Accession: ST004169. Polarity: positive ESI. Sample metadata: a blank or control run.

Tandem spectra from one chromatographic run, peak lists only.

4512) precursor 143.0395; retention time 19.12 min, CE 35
strong (>30%): 120.0238
medium (5-30%): 97.0081 102.0137 125.0716 143.0396
weak (<5%): 78.9977

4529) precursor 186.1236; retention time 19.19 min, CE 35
strong (>30%): 186.1242
weak (<5%): 56.9705 57.0853 61.9174 67.0550 80.0849 81.0706 140.1180

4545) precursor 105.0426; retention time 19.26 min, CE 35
strong (>30%): 87.0559
medium (5-30%): 88.0765 103.0254 105.0447

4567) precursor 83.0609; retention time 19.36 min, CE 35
strong (>30%): 83.0610
weak (<5%): 52.9119 63.1779 67.6070 75.4850 77.5854

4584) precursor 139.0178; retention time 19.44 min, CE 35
strong (>30%): 56.9656
medium (5-30%): 121.0402 131.9295

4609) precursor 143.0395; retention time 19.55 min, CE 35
strong (>30%): 120.0238
medium (5-30%): 97.0080 102.0136 143.0396
weak (<5%): 125.0713

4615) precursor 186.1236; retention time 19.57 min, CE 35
strong (>30%): 186.1242
weak (<5%): 67.0549 77.0223 81.0706 87.1199 123.0810 123.1174 133.1012 140.1178 145.0181 151.0761 176.0323

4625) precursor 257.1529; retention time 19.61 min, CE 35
strong (>30%): 212.0955
medium (5-30%): 89.0604 142.6426
weak (<5%): 50.8373 52.9746 74.8095 148.4922

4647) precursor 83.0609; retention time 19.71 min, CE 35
strong (>30%): 83.0610
weak (<5%): 61.8932 65.0852 69.0410 71.9914

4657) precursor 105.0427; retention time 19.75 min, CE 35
strong (>30%): 87.0558
medium (5-30%): 58.0735

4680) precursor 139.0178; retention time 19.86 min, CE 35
strong (>30%): 56.9656
medium (5-30%): 52.0462 69.0752 98.0967 99.0490 121.0406

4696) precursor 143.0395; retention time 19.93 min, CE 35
strong (>30%): 120.0238
medium (5-30%): 97.0080 102.0137 143.0396
weak (<5%): 125.0712

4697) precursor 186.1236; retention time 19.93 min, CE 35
strong (>30%): 186.1242
weak (<5%): 54.0688 67.0784 69.9571 69.9610 81.0705 96.0224 115.1010 140.1182

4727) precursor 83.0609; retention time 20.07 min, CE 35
strong (>30%): 83.0610
weak (<5%): 51.0011 68.6416 76.7856 80.4523

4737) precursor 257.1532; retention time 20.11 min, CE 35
strong (>30%): 212.0952
weak (<5%): 88.9512 90.9779 133.8695 250.2250

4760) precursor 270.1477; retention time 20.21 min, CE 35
strong (>30%): 212.0952
medium (5-30%): 59.0612

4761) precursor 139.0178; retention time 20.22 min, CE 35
strong (>30%): 56.9656
medium (5-30%): 97.0652 97.0767 97.9919 121.0401

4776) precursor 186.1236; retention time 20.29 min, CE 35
strong (>30%): 186.1243
weak (<5%): 81.0705 82.0141 97.1144 123.1173 140.1073 140.1176 171.0208

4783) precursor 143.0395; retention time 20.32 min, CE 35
strong (>30%): 120.0239
medium (5-30%): 97.0082 102.0135 143.0400

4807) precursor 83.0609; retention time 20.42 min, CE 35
strong (>30%): 83.0610
weak (<5%): 57.8892 70.3467 71.4695

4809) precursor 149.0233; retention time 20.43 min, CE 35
strong (>30%): 149.0234
medium (5-30%): 59.0501 59.0612 61.0862 71.0734 73.0654 88.0765 105.0340 121.0288 126.0556

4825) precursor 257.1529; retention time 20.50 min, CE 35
strong (>30%): 212.0952
medium (5-30%): 174.9472
weak (<5%): 64.5019 70.8224 77.1587 100.2420 113.2921 253.0878

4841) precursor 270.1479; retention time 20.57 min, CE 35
strong (>30%): 212.0952

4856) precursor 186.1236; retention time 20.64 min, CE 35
strong (>30%): 186.1242
weak (<5%): 81.0706 123.1174 128.9541 140.0135 140.1185 151.0753

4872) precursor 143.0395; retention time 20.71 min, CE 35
strong (>30%): 120.0238
medium (5-30%): 97.0080 102.0133 143.0398

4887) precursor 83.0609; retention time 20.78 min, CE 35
strong (>30%): 83.0610
weak (<5%): 56.0500 59.0498 71.9255 80.0340

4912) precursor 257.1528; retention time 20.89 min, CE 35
strong (>30%): 212.0952
medium (5-30%): 212.1153
weak (<5%): 83.0662 174.9474

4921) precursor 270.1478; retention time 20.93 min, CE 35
strong (>30%): 212.0952
medium (5-30%): 59.0612

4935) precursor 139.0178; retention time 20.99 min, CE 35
strong (>30%): 56.9656
medium (5-30%): 92.0851 97.0651 97.9922 111.0560 111.1529 121.0402 121.0765 121.1013 124.0979 135.0329

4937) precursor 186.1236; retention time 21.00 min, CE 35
strong (>30%): 186.1242
weak (<5%): 59.0510 67.0549 81.0705 123.1173

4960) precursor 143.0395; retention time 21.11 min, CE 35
strong (>30%): 120.0239
medium (5-30%): 97.0081 102.0134 143.0396
weak (<5%): 125.0711

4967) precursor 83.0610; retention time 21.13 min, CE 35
strong (>30%): 83.0610
weak (<5%): 82.5681

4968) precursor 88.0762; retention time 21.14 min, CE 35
strong (>30%): 88.0762
medium (5-30%): 70.0658
weak (<5%): 58.0659

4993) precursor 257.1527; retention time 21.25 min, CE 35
strong (>30%): 212.0952
weak (<5%): 63.0451 121.8406 174.9487 192.9578

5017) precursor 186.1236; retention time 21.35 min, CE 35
strong (>30%): 186.1241
weak (<5%): 67.0549 71.9314 81.0706 120.0235 123.1174 128.9536

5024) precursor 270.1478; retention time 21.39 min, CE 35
strong (>30%): 212.0954
weak (<5%): 59.0612

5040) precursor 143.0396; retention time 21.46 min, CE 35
strong (>30%): 120.0239
medium (5-30%): 97.0080 102.0136 143.0396
weak (<5%): 78.9978 125.0714

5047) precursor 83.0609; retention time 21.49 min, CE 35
strong (>30%): 83.0610
weak (<5%): 59.0500

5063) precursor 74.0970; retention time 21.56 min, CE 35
strong (>30%): 74.0971
weak (<5%): 57.0707

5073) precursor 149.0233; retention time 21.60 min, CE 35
strong (>30%): 88.0764 149.0236
medium (5-30%): 54.0446 59.0611 73.0655 92.0440 103.0315 105.0342 121.0289 126.0555

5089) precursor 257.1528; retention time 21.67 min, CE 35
strong (>30%): 212.0952
medium (5-30%): 192.9588
weak (<5%): 67.9526 78.9582 79.9420 92.8910 135.0781 202.1802 246.1185

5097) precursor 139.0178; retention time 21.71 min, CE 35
strong (>30%): 56.9655
medium (5-30%): 97.9919 121.0393

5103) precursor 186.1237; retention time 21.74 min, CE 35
strong (>30%): 186.1242
weak (<5%): 76.0971 81.0704 109.0657 120.0238 123.1172 140.0136 140.1188

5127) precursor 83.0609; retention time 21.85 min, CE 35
strong (>30%): 83.0610
weak (<5%): 54.3651 59.2412 67.3327

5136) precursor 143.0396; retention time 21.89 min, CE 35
strong (>30%): 120.0238
medium (5-30%): 97.0081 102.0133 143.0395

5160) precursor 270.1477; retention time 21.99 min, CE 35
strong (>30%): 212.0951

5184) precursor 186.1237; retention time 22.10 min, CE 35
strong (>30%): 186.1242
weak (<5%): 67.0549 81.0707 103.9133 123.1172 128.9539

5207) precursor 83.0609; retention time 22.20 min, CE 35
strong (>30%): 83.0610
weak (<5%): 73.1841

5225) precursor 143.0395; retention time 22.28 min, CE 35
strong (>30%): 120.0238
medium (5-30%): 97.0080 102.0134 143.0396

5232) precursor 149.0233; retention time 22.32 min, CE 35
strong (>30%): 149.0232
medium (5-30%): 59.0500 59.0611 73.0655 83.8896 88.0764 105.0340 108.0451 121.0288 126.0557

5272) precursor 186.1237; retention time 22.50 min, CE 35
strong (>30%): 186.1239
weak (<5%): 73.0407 81.0704 83.1036 112.9806 123.1171 151.0765

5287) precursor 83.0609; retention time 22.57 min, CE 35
strong (>30%): 83.0610
weak (<5%): 74.4958

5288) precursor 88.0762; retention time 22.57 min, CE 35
strong (>30%): 88.0762
medium (5-30%): 70.0658
weak (<5%): 58.0657

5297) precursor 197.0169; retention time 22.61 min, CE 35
strong (>30%): 174.0011 174.9849
medium (5-30%): 67.9881 81.1085 155.9908

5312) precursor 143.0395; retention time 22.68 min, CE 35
strong (>30%): 120.0239
medium (5-30%): 97.0081 102.0134 143.0397
weak (<5%): 102.0225 125.0713

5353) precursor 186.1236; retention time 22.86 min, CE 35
strong (>30%): 186.1241
weak (<5%): 51.9672 81.0706 120.1538 123.1174 128.9543 133.1016

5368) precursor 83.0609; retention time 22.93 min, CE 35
strong (>30%): 83.0610
weak (<5%): 53.9987 55.0551 56.0234 56.0502 56.9846

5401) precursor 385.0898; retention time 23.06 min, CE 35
strong (>30%): 368.0645
medium (5-30%): 89.0275 193.1341 194.0226 194.1377 293.3637 295.0484 323.0392 340.0691 341.0557 350.0554

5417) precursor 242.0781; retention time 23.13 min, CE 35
strong (>30%): 225.0517 226.0360
medium (5-30%): 57.0332 57.0710 82.9198 95.0861 97.8636 139.9781 155.0355 182.0468 208.0264

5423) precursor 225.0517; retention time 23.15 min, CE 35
strong (>30%): 155.0351 183.0771 208.0255 225.0526
medium (5-30%): 59.0500 73.0656 98.9849 165.0695 182.0462 199.0254 208.1695

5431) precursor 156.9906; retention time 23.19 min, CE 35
strong (>30%): 58.0660 115.9643 133.9753
medium (5-30%): 56.9653 59.0611 92.9488 95.0614 113.1075 116.1077 123.9339

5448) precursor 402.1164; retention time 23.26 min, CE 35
strong (>30%): 368.0638
medium (5-30%): 187.0253 295.0480 297.0642 340.0687 341.0546 350.0535 351.0360
weak (<5%): 323.0431 324.0777 325.0601 369.0479

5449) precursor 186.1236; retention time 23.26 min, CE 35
strong (>30%): 186.1245
weak (<5%): 67.0548 81.0706 121.9662 123.0810 123.1173 133.1018

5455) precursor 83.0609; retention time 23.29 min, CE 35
strong (>30%): 83.0610
weak (<5%): 64.6375 66.1818 66.6525 66.9604 67.6379 71.2749 73.5046

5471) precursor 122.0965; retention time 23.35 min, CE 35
strong (>30%): 122.0967
weak (<5%): 104.0711 105.0704

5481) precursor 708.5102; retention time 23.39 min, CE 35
strong (>30%): 439.2037 495.2664
medium (5-30%): 383.1447 551.3307 607.3934
weak (<5%): 55.0294 66.9398 120.0217 170.8713 182.9695 235.1589 235.1888 601.3304

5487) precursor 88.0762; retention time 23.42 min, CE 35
strong (>30%): 88.0762
medium (5-30%): 70.0658
weak (<5%): 58.0659

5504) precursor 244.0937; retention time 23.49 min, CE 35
strong (>30%): 54.8797 77.8469 84.3742 91.1549 154.9233 210.0413 226.1811

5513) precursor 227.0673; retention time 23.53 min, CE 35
strong (>30%): 95.0863 186.1855 186.2221 210.1852
medium (5-30%): 81.0707 83.0860 89.9754 104.0134 148.8658

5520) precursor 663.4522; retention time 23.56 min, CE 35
strong (>30%): 439.2039 495.2659
medium (5-30%): 57.0707 327.0782 383.1413 551.3269
weak (<5%): 55.0295 495.3400

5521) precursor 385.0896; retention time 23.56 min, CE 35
strong (>30%): 54.9559 95.9560 295.0484 368.0648

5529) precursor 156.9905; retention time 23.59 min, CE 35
strong (>30%): 58.0660 115.9645 156.9908
medium (5-30%): 74.9387 88.8644 92.9485 97.0661 114.0918 116.0713 116.1075 144.9338

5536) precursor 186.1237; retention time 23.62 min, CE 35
strong (>30%): 186.1248
weak (<5%): 81.0706 123.0814 123.1172 133.1014 150.9989 151.0755

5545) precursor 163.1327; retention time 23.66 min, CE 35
strong (>30%): 89.0601 100.0249 105.0340 105.0704 106.0658 121.9585 122.0973 132.0810 137.0600
medium (5-30%): 57.0377 59.9737

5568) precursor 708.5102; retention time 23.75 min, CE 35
strong (>30%): 439.2041 495.2661
medium (5-30%): 383.1415 551.3290
weak (<5%): 55.0296 607.3917

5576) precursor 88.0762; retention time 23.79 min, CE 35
strong (>30%): 88.0763
medium (5-30%): 70.0659
weak (<5%): 58.0659

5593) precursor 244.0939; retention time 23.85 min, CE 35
strong (>30%): 78.0531 210.0420 216.1397

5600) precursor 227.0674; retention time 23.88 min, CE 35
strong (>30%): 71.0861 81.0704 95.0862 121.1009 186.2225 209.1275 210.1859
medium (5-30%): 51.9175 52.9962 67.0551

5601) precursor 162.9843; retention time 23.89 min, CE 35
strong (>30%): 89.0600 121.9580
medium (5-30%): 55.0361 73.0657 105.0341 122.0973 132.0816 139.9691 162.9845

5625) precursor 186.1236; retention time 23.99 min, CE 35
strong (>30%): 186.1252
weak (<5%): 51.0671 58.9616 67.0552 69.9305 81.0706 87.0042 123.1173 140.1188 151.0764 168.1030 181.1575

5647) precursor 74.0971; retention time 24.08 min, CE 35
strong (>30%): 74.0971
weak (<5%): 74.0609

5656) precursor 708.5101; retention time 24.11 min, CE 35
strong (>30%): 495.2657 551.3290
medium (5-30%): 439.2023 440.2069
weak (<5%): 55.0296 228.9006 233.7765 330.9509 399.7261 553.7277

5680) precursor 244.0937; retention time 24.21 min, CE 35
strong (>30%): 87.0755 198.2016 210.0410 226.1794

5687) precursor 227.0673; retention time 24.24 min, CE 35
strong (>30%): 186.2219 210.1847
medium (5-30%): 57.0710 71.0864 81.0706 85.1017 95.0863 100.1128 111.0806 121.1017 123.1168 209.1295 210.1674 212.8391

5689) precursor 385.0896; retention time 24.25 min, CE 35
strong (>30%): 118.5350 187.5169 367.1919 368.0653
medium (5-30%): 51.6246 75.8078 111.7320 198.6398

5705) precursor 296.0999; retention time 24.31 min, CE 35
strong (>30%): 50.2335 50.9072 55.3013 56.1664 72.0815 78.3113 153.1963 223.4948

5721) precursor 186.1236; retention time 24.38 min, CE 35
strong (>30%): 186.1244
weak (<5%): 52.0166 67.0550 81.0707 82.0657 121.9663 123.1176 140.1181 151.0758

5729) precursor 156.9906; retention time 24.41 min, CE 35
strong (>30%): 50.9464 51.0752 58.0660 59.0611 61.0812 95.0609 96.0645 115.0866 115.9646 116.0716

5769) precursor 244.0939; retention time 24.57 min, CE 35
strong (>30%): 131.0858 183.9137 201.9620 210.0412 211.1667

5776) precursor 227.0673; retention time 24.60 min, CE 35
strong (>30%): 57.0707 71.0865 186.2217 210.1855
medium (5-30%): 61.9171 65.0621 81.0705 85.1021 95.0861 135.0806 186.1867

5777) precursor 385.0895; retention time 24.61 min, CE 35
strong (>30%): 53.0768 69.8973 105.8500 113.0633 114.1051 215.2451 350.0539 360.8098 368.0660
